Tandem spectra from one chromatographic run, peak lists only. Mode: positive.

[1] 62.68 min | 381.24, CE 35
strong (>30%): 363.22
medium (5-30%): 209.05 251.04 293.19 307.13 321.13 323.23 335.16 371.89
weak (<5%): 223.01 267.06 290.78 308.48 364.38

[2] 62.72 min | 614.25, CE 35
strong (>30%): 311.04 325.22 353.38 359.18 443.77 496.45 595.74 596.55 597.57
medium (5-30%): 238.13 265.13 542.47 554.80 564.77

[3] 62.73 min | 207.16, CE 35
strong (>30%): 133.03 144.95 151.04
medium (5-30%): 88.90 189.12
weak (<5%): 100.91 148.97 160.99 165.00 165.92 179.04

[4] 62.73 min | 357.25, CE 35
strong (>30%): 339.24
medium (5-30%): 321.25
weak (<5%): 267.23 283.20 297.27 311.22 315.91

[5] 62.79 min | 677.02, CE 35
strong (>30%): 635.73 641.63 644.43 648.20 653.44 654.37 658.33
medium (5-30%): 307.39 347.30 381.22 514.45 557.23 578.40 624.03

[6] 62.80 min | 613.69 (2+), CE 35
strong (>30%): 481.67 554.46 575.90 578.16 595.67 596.40 613.54
medium (5-30%): 325.11 454.55 497.84 499.79 517.44 570.28 591.71

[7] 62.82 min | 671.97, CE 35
strong (>30%): 307.90 349.35 453.09 465.91 497.55 525.58 538.02 574.95 611.29 635.37 647.21 653.86 654.55 663.00

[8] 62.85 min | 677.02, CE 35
strong (>30%): 295.43 485.30 514.89 537.64 541.59 588.35 615.49 644.25 659.25 667.34
medium (5-30%): 283.16 523.32 525.36 658.53

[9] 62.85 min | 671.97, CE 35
strong (>30%): 192.98 283.33 295.13 319.34 324.31 325.16 439.31 484.99 511.37 539.16 608.34 650.56 653.35 654.25

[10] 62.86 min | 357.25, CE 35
strong (>30%): 339.33
medium (5-30%): 321.29
weak (<5%): 209.23 245.25 263.15 283.07 315.81

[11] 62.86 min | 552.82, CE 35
strong (>30%): 493.09 534.20 535.20
medium (5-30%): 235.03 323.53 349.71 394.28 395.30 479.23 495.59 498.19 507.30 508.22 509.42

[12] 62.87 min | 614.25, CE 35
strong (>30%): 235.40 327.28 346.19 368.49 455.26 484.29 524.13 541.10 561.03 568.60 569.58 583.70 596.25 597.24

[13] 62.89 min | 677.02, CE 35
strong (>30%): 419.14 436.23 459.42 529.72 586.01 589.70 603.29 610.54 617.38 623.11 630.20 640.58 654.06 659.56

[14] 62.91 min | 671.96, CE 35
strong (>30%): 369.27 445.45 497.37 573.96 581.45 633.56 635.84 654.59
medium (5-30%): 301.20 452.25 613.82 640.62 643.98 647.86

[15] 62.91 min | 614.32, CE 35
strong (>30%): 265.33 314.54 394.38 409.75 419.94 500.87 520.95 526.24 534.88 568.43 578.19 595.25 596.31 605.00

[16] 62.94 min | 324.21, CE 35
strong (>30%): 268.13
weak (<5%): 212.03

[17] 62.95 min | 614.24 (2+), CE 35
strong (>30%): 380.39 427.29 456.42 467.42 553.67 568.59 577.85 586.65 595.91 596.52 951.20
medium (5-30%): 295.22 355.26 369.10

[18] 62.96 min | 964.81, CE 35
strong (>30%): 479.00 593.97 905.06
medium (5-30%): 786.99 910.28

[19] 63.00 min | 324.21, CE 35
strong (>30%): 268.14
weak (<5%): 212.10

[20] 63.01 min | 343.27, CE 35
strong (>30%): 325.27
weak (<5%): 307.21

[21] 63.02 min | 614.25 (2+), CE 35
strong (>30%): 304.31 413.20 425.58 439.44 480.72 534.60 560.59 567.60 570.83 593.40 596.18 607.35
medium (5-30%): 211.16 499.96

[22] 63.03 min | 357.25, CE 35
strong (>30%): 339.29
medium (5-30%): 321.31
weak (<5%): 136.95 196.91 209.22 225.07 245.36 266.98 283.18 298.70 311.09

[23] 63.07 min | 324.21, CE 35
strong (>30%): 268.12
weak (<5%): 212.03

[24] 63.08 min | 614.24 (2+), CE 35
strong (>30%): 309.11 416.21 442.13 457.24 495.07 512.22 520.49 530.29 542.45 558.55 569.69 587.42 596.55 605.51

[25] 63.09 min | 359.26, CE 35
strong (>30%): 341.27
medium (5-30%): 251.34 271.05 285.17 323.45 350.44
weak (<5%): 161.05 200.12 211.08 227.14 265.23 268.95 313.04 347.07

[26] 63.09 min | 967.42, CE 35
strong (>30%): 929.02 930.80 947.92 950.10 952.55

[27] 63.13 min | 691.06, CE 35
strong (>30%): 571.09 617.11 637.36 643.27 644.59 672.14 673.11 678.99
medium (5-30%): 288.20 437.34 549.54 568.95 584.15 615.86

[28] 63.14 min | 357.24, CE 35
strong (>30%): 339.31
medium (5-30%): 321.24
weak (<5%): 209.09 223.26 245.17 263.22 269.07 315.69 347.90

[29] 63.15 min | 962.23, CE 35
strong (>30%): 506.61 917.75 934.97
medium (5-30%): 367.02 717.16 775.39 882.05

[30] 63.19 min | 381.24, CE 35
strong (>30%): 363.28
medium (5-30%): 209.01 267.03 293.25 321.26 323.28 335.15 339.85 362.59 364.31
weak (<5%): 281.19 291.24 338.39 345.21

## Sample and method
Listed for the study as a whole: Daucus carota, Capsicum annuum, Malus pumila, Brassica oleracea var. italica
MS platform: LTQ-FT (Thermo Fisher Scientific)
Sample: organism: Vitis sp.; isolate: KDRI2022_SE62_KP007; tissue: flesh of fruit
Title: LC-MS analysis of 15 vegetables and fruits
